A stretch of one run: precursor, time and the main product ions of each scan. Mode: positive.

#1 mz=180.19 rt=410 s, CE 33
180.04	2
163.11	83
162.17	16
161.16	8
152.05	2
151.00	4
146.95	3
144.94	2
134.94	22
133.98	100
133.03	76
132.06	11
123.10	3

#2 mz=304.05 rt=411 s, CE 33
286.87	100
286.25	20
285.14	3
199.05	23
111.13	2

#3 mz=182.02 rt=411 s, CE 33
165.16	4
164.02	14
163.06	6
162.07	3
160.96	2
148.89	5
136.00	5
134.95	41
134.01	100
133.10	54

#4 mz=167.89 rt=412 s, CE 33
168.07	5
152.78	2
150.95	63
149.89	100
148.90	63
147.86	4
140.02	18
138.93	22
135.92	6
134.88	33
132.15	5
131.14	6
130.16	5
125.11	2
124.03	3
123.00	11
122.05	39
120.94	96
116.96	3
110.82	3
108.87	2
106.93	4
104.89	3
85.00	3
83.94	20

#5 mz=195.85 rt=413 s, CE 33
181.80	5
179.04	6
178.00	11
177.16	10
163.88	100
162.93	22

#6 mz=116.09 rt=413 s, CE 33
115.94	88
98.88	2
97.90	4
96.86	21
87.93	2
86.90	6
83.90	100
69.02	2

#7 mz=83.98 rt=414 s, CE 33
83.98	100
83.08	2

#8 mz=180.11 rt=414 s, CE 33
180.07	2
163.04	100
162.21	25
161.07	11
152.12	4
150.98	5
147.93	2
146.91	4
144.91	2
134.96	20
133.99	95
132.98	81
131.89	12
122.99	2

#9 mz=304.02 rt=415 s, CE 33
286.85	100
199.10	20

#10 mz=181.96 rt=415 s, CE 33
165.03	3
164.00	9
163.18	8
161.93	4
149.00	3
135.94	5
134.99	38
133.93	100
132.92	46

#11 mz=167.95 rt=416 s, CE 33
168.01	5
150.92	46
149.90	100
149.08	37
148.14	3
140.09	14
138.95	15
134.94	7
132.01	3
131.07	5
130.07	4
125.01	3
123.06	5
122.01	27
120.98	54
84.95	4
83.97	10

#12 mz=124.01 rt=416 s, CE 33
123.94	81
106.78	100
95.01	3
78.89	3
67.91	6

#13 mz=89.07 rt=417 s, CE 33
88.92	100
70.94	1
60.89	14

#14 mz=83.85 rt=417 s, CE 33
83.81	100

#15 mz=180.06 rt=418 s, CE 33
180.11	2
163.01	100
161.89	18
160.83	10
151.06	6
146.83	4
145.11	2
136.02	2
135.05	19
133.99	63
132.92	62
131.99	8
123.02	4

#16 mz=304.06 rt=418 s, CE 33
286.84	100
285.22	2
199.11	20

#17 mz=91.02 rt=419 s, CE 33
90.80	100
72.91	10
61.87	2

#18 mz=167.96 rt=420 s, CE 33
167.91	6
150.98	50
149.95	100
149.21	46
140.09	12
139.01	18
136.10	2
134.89	4
131.94	2
131.05	5
130.00	4
124.89	3
123.08	4
121.97	32
120.92	68
84.91	3
83.91	12

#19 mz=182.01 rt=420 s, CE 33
164.84	3
163.92	14
163.22	8
161.90	3
160.80	2
135.95	5
135.00	41
134.03	100
132.96	50

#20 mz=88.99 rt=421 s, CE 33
88.91	100
60.91	13

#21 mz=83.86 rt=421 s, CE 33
83.94	100
83.08	3

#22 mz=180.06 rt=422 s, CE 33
180.08	3
163.06	100
162.14	26
160.94	15
152.11	4
151.06	7
146.91	3
134.99	21
133.96	85
132.99	91
131.94	16
123.07	4

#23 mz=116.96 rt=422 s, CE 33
116.99	32
100.00	5
98.80	14
97.79	6
87.93	4
84.91	10
83.90	100
73.96	3
69.91	4
60.85	7

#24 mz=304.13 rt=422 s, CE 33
286.92	100
286.20	10
199.14	19
110.91	2

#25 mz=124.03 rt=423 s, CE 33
123.96	75
106.84	100
106.03	8
94.96	4
78.92	3
67.92	6

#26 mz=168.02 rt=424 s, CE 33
168.01	5
151.03	63
150.01	100
149.23	63
148.45	5
141.06	2
140.05	17
138.95	16
136.08	3
135.09	5
132.02	4
130.97	4
129.92	5
125.04	4
122.94	9
122.02	41
120.95	70
119.94	2
117.74	2
116.69	2
110.92	2
106.98	5
84.91	5
83.83	11

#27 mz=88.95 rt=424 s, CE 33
88.95	100
70.97	1
60.84	17

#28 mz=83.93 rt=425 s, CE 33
83.83	100

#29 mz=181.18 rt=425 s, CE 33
164.01	4
163.02	25
161.93	7
160.83	2
135.97	3
134.99	34
134.03	100
132.94	61
131.99	4

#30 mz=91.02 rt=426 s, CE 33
90.92	100
72.79	12
62.94	1
61.96	1

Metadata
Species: Nicotiana tabacum
This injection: strain: White Burley; material: leaf; method: LC-MS positive ion mode, Thermo LTQ
Study: M-CMV infected Nicotiana tabacum
Accession: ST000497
